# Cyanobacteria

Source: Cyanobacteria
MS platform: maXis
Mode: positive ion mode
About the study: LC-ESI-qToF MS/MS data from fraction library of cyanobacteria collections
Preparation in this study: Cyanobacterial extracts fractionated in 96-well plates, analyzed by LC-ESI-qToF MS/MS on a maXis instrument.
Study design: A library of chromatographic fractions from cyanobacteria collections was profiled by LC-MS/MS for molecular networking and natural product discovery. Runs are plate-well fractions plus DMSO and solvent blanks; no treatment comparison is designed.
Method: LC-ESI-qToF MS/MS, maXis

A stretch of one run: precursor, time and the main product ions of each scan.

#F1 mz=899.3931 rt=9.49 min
(273.061 577); (377.026 592); (379.036 410); (423.002 598); (473.008 449); (574.969 553); (867.028 819); (881.038 999); (882.035 688); (883.042 610)

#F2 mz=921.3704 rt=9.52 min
(614.929 247); (875.009 241); (886.004 999); (889.003 362); (890.003 354); (890.078 217); (890.995 381); (916.985 279); (917.981 297); (918.991 690)

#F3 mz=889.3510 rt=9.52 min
(226.819 114); (436.101 106); (446.984 99); (461.048 104); (467.960 101); (845.029 121); (859.037 111); (868.003 153); (885.999 999); (887.010 532)

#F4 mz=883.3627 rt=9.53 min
(201.044 666); (273.058 907); (399.018 583); (465.964 500); (590.942 791); (858.011 575); (865.009 558); (867.017 999); (879.019 533); (880.993 549)

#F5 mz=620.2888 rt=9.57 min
(113.064 695); (221.012 597); (269.093 646); (309.006 719); (584.021 621); (616.955 780); (617.008 646); (617.570 999); (618.062 780); (618.577 780)

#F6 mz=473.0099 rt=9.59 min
(115.984 91); (128.066 36); (172.014 262); (173.015 33); (174.006 37); (267.868 37); (285.861 67); (459.004 29); (470.828 999); (471.002 30)

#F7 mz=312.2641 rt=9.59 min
(165.074 999); (175.962 999); (211.014 916); (238.860 895); (265.800 770); (268.147 832); (272.136 874); (277.047 937)

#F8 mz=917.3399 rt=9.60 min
(152.973 294); (274.067 278); (422.991 294); (845.046 266); (877.075 266); (882.038 415); (889.002 999); (890.007 411); (899.044 278); (914.972 395)

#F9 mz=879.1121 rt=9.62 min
(172.062 152); (273.137 157); (285.956 69); (457.122 139); (470.965 999); (471.967 275); (472.962 619); (473.964 164); (474.958 116); (877.267 135)

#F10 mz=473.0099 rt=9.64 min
(116.053 44); (172.113 182); (173.117 39); (268.026 43); (286.040 32); (459.273 30); (469.296 30); (471.103 999); (471.255 32); (471.327 26)

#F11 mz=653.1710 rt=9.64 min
(421.241 415); (451.212 616); (465.225 792); (466.225 425); (503.246 515); (522.297 383); (549.281 999); (550.286 468); (566.285 850); (575.264 473)

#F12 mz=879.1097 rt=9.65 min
(172.114 206); (187.149 157); (273.222 227); (427.296 153); (455.287 155); (471.101 999); (473.103 682); (474.098 189); (604.323 195); (867.548 185)

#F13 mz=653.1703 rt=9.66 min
(422.244 336); (466.230 355); (503.240 467); (522.292 307); (549.283 735); (550.287 401); (566.286 999); (567.287 310); (575.264 402); (635.284 474)

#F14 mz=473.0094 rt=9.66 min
(116.050 244); (138.134 101); (172.113 723); (200.131 101); (200.956 99); (255.053 105); (361.123 99); (381.651 103); (471.104 999); (471.309 131)

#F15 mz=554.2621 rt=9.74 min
(201.072 320); (254.140 241); (295.210 233); (536.280 265); (543.373 604); (551.276 268); (551.346 999); (551.818 332); (551.896 284); (552.352 675)

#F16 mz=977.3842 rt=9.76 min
(158.966 699); (223.075 687); (226.949 749); (362.925 911); (548.230 674); (702.882 649); (934.599 637); (974.543 649); (975.420 687); (975.564 999)

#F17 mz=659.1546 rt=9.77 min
(161.133 688); (483.237 677); (537.219 899); (542.213 733); (599.255 744); (600.266 955); (627.266 999); (641.269 877); (642.268 955); (657.360 833)

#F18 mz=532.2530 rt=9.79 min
(106.069 658); (144.076 792); (175.954 695); (248.142 719); (425.260 658); (453.785 999); (529.409 841); (530.306 756); (530.377 707); (530.525 670)

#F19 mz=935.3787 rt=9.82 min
(237.164 419); (258.971 440); (273.228 517); (317.244 412); (449.270 636); (877.497 447); (889.530 944); (890.529 999); (891.528 727); (904.491 475)

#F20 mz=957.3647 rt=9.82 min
(343.242 587); (683.313 999); (684.314 567); (914.552 752); (915.553 608); (919.534 773); (920.516 793); (930.526 638); (954.577 546); (955.541 680)

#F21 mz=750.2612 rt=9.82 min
(227.955 93); (254.051 97); (273.225 108); (277.206 95); (315.054 108); (695.474 92); (709.380 999); (710.383 350); (711.378 447); (712.370 217)

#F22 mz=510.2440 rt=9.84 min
(109.097 282); (139.073 282); (276.160 271); (315.167 299); (373.711 299); (499.348 462); (499.855 440); (507.324 733); (508.330 440); (508.576 999)

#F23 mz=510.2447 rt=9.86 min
(232.125 257); (306.894 238); (499.349 389); (500.354 297); (500.867 229); (507.327 999); (507.869 369); (508.332 624); (508.364 260); (508.579 870)

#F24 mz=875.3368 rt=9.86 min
(191.185 825); (237.074 738); (259.201 869); (264.928 753); (273.223 999); (456.284 811); (471.106 956); (848.502 825); (871.615 970); (873.544 912)

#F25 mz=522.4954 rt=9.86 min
(260.882 737); (311.303 999); (320.153 835); (346.141 671); (415.269 770); (464.503 754); (482.978 737); (499.275 884); (499.756 737); (500.245 754)

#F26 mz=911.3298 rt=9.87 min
(226.956 324); (471.247 999); (472.252 410); (494.564 245); (549.399 210); (707.525 200); (875.507 362); (890.514 210); (908.567 362); (909.544 207)

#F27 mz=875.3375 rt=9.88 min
(255.212 658); (273.222 674); (333.836 524); (426.758 541); (441.247 699); (441.287 600); (456.298 600); (471.102 999); (835.494 533); (847.503 825)

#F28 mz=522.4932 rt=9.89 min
(155.137 587); (165.168 612); (331.216 600); (421.231 999); (446.300 562); (488.328 699); (488.829 600); (519.320 774); (519.419 762); (520.531 600)

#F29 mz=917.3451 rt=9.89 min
(566.899 293); (701.399 293); (847.537 288); (875.507 855); (876.508 999); (877.510 520); (896.537 345); (913.511 376); (914.544 427); (915.526 633)

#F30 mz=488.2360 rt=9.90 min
(149.025 549); (216.933 516); (351.717 670); (419.220 505); (423.762 571); (447.245 801); (451.820 571); (477.834 626); (485.286 703); (485.786 999)
